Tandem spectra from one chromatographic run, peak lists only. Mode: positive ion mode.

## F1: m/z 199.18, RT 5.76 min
#	Peak m/z	I(rel)
1	78.9972	39
2	97.0077	179
3	106.9920	418
4	125.0026	999
5	130.0079	22
6	148.0186	30
7	158.0030	479
8	176.0135	312
9	199.1806	32

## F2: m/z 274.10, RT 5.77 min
#	Peak m/z	I(rel)
1	140.0684	43
2	154.9953	34
3	166.9954	887
4	168.9747	117
5	168.9910	50
6	173.0059	302
7	174.9850	36
8	182.9903	999
9	190.0113	25
10	206.0065	34
11	208.9550	22
12	251.0893	786

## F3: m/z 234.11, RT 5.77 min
#	Peak m/z	I(rel)
1	84.9599	127
2	102.9704	26
3	120.9808	10
4	150.0141	9
5	166.9606	7
6	178.0820	8
7	186.1855	13
8	186.9773	14
9	192.9398	7
10	204.0983	16
11	205.0820	46
12	208.9551	22
13	210.9509	228
14	216.0977	48
15	222.1084	115
16	228.9617	125
17	228.9844	10
18	232.1130	7
19	234.1083	999

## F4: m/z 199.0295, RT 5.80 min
#	Peak m/z	I(rel)
1	78.9972	40
2	97.0077	184
3	106.9920	422
4	125.0026	999
5	130.0080	21
6	148.0186	31
7	158.0031	479
8	176.0136	302

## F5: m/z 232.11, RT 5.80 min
#	Peak m/z	I(rel)
1	152.9654	26
2	170.9761	27
3	188.9739	44
4	190.9436	69
5	190.9692	65
6	206.9846	38
7	208.9555	999
8	208.9795	268
9	213.9851	25
10	220.1127	33
11	226.9664	237
12	226.9896	32
13	232.1131	428

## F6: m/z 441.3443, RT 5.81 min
#	Peak m/z	I(rel)
1	88.1123	85
2	100.1123	212
3	111.0443	98
4	128.0708	177
5	140.0711	56
6	170.1544	438
7	182.1543	257
8	197.1651	48
9	198.1492	981
10	209.1654	198
11	210.1494	999
12	227.1761	154
13	228.1602	129
14	244.2023	295
15	297.2536	248
16	314.2799	217
17	336.2281	136
18	337.2127	258
19	354.2394	148
20	423.3347	123
21	424.3177	439
22	441.3445	740

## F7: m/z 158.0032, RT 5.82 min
#	Peak m/z	I(rel)
1	78.9972	95
2	97.0076	443
3	106.9919	440
4	125.0025	999
5	148.0185	33
6	158.0029	21

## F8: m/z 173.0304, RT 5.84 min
#	Peak m/z	I(rel)
1	97.0077	26
2	99.0033	110
3	122.0193	644
4	132.0036	221
5	150.0143	999
6	173.0302	34

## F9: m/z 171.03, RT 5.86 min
#	Peak m/z	I(rel)
1	78.9973	90
2	97.0078	736
3	102.0131	30
4	120.0237	449
5	130.0081	577
6	148.0186	999

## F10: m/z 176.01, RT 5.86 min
#	Peak m/z	I(rel)
1	78.9973	46
2	97.0077	259
3	106.9921	391
4	125.0026	999
5	130.0080	25
6	148.0186	72
7	158.0031	244
8	166.0293	45
9	176.0136	167

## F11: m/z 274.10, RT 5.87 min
#	Peak m/z	I(rel)
1	140.0684	99
2	154.9952	39
3	166.9954	916
4	168.9747	123
5	168.9911	290
6	170.9703	23
7	173.0059	264
8	174.9853	22
9	175.0018	59
10	182.9903	999
11	184.9858	145
12	190.0108	25
13	206.0065	39
14	208.9551	24
15	251.0686	120
16	251.0900	790

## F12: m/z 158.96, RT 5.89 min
#	Peak m/z	I(rel)
1	78.9973	82
2	88.9686	49
3	90.9479	55
4	97.0078	582
5	106.9921	381
6	107.9506	36
7	107.9955	111
8	108.9584	20
9	125.0028	999
10	125.9612	66
11	126.0061	322
12	128.9510	222
13	135.9456	111
14	146.9616	199
15	148.0188	29
16	153.9562	90

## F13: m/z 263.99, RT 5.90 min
#	Peak m/z	I(rel)
1	154.9952	39
2	173.0061	276
3	175.0013	70
4	178.9715	114
5	194.9667	27
6	222.9616	999
7	223.0947	30
8	235.9935	29
9	240.9721	218
10	241.0845	34
11	241.1055	237
12	246.1113	26
13	254.0022	22

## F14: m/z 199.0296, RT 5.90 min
#	Peak m/z	I(rel)
1	78.9972	40
2	97.0077	182
3	106.9920	419
4	125.0026	999
5	148.0186	33
6	158.0031	494
7	176.0136	311

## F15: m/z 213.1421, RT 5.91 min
#	Peak m/z	I(rel)
1	88.0760	9
2	95.0160	12
3	113.0167	15
4	129.0480	179
5	131.0273	53
6	139.0185	9
7	145.0431	326
8	147.0223	29
9	179.1002	59
10	194.9665	34
11	195.0951	11
12	195.1315	193
13	197.1108	98
14	213.1422	999

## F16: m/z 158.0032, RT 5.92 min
#	Peak m/z	I(rel)
1	78.9972	95
2	97.0077	441
3	106.9920	436
4	125.0025	999
5	148.0185	33

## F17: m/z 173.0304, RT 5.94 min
#	Peak m/z	I(rel)
1	97.0076	25
2	99.0033	110
3	122.0192	643
4	132.0036	223
5	150.0142	999
6	173.0301	36

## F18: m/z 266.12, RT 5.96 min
#	Peak m/z	I(rel)
1	156.9907	51
2	168.9668	38
3	173.0060	33
4	175.0015	999
5	176.9805	43
6	182.0222	46
7	186.9779	60
8	193.0122	141
9	196.9619	869
10	198.0173	128
11	214.9726	827
12	222.9610	88
13	224.9277	41
14	224.9567	435
15	225.0901	46
16	237.9878	30
17	242.8934	48
18	242.9673	430
19	243.1004	631
20	248.1070	58
21	266.1162	595

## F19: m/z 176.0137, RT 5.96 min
#	Peak m/z	I(rel)
1	78.9972	41
2	97.0077	255
3	106.9920	387
4	125.0026	999
5	130.0080	30
6	148.0186	68
7	158.0031	231
8	166.0292	43
9	176.0136	162

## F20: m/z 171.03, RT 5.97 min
#	Peak m/z	I(rel)
1	78.9972	81
2	97.0077	686
3	102.0130	29
4	120.0237	417
5	130.0080	569
6	148.0186	999

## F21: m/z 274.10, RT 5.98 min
#	Peak m/z	I(rel)
1	140.0683	86
2	154.9953	29
3	166.9954	917
4	168.9747	127
5	168.9909	70
6	173.0060	263
7	174.9851	25
8	182.9903	999
9	184.9863	30
10	206.0065	20
11	208.9549	24
12	251.0893	758

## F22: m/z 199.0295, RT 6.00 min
#	Peak m/z	I(rel)
1	78.9972	36
2	97.0077	179
3	106.9920	432
4	125.0025	999
5	130.0079	22
6	148.0186	33
7	158.0030	479
8	176.0135	313

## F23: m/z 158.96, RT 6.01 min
#	Peak m/z	I(rel)
1	78.9973	102
2	88.9686	55
3	90.9478	60
4	97.0077	549
5	106.9921	386
6	107.9505	38
7	107.9954	117
8	108.9586	20
9	120.0238	23
10	125.0027	999
11	125.9611	70
12	126.0060	318
13	128.9509	211
14	135.9455	105
15	136.0350	26
16	146.9615	190
17	148.0186	31
18	153.9561	98

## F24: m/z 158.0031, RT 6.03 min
#	Peak m/z	I(rel)
1	78.9972	91
2	97.0076	448
3	106.9919	436
4	125.0024	999
5	130.0078	22
6	148.0184	34
7	158.0029	20

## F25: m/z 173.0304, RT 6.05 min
#	Peak m/z	I(rel)
1	97.0077	26
2	99.0033	115
3	122.0193	649
4	132.0036	217
5	150.0142	999
6	173.0302	33

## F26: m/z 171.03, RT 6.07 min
#	Peak m/z	I(rel)
1	78.9973	86
2	97.0077	715
3	102.0130	29
4	120.0237	427
5	130.0081	557
6	148.0186	999

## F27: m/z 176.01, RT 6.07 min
#	Peak m/z	I(rel)
1	78.9973	40
2	97.0077	254
3	106.9920	385
4	125.0026	999
5	130.0080	29
6	148.0186	70
7	158.0031	241
8	166.0293	46
9	176.0136	170

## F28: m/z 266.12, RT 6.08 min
#	Peak m/z	I(rel)
1	105.0336	93
2	156.9912	60
3	173.0056	26
4	175.0016	999
5	176.9811	45
6	182.0227	36
7	186.9777	61
8	193.0124	134
9	196.9619	731
10	198.0174	110
11	214.9726	731
12	222.9619	72
13	224.9276	38
14	224.9565	321
15	225.0903	31
16	237.9891	26
17	242.8945	26
18	242.9671	345
19	243.0628	130
20	243.1004	607
21	248.1055	63
22	266.1164	542

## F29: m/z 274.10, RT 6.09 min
#	Peak m/z	I(rel)
1	140.0684	88
2	154.9950	35
3	166.9953	989
4	168.9745	130
5	168.9907	34
6	173.0060	270
7	174.9852	30
8	182.9902	999
9	190.0116	22
10	206.0065	21
11	208.9560	24
12	251.0892	731

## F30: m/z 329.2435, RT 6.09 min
#	Peak m/z	I(rel)
1	85.0650	23
2	88.1122	83
3	114.0915	897
4	170.1542	381
5	197.1645	32
6	198.1492	999
7	214.1446	20
8	242.1386	154
9	284.9543	29
10	329.2437	359

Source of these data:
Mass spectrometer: Q-Exactive
Study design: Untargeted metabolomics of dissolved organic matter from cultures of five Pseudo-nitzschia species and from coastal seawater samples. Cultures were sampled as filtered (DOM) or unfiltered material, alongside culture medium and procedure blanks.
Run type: blank
Title: Pseudonitzschia Metabolomes
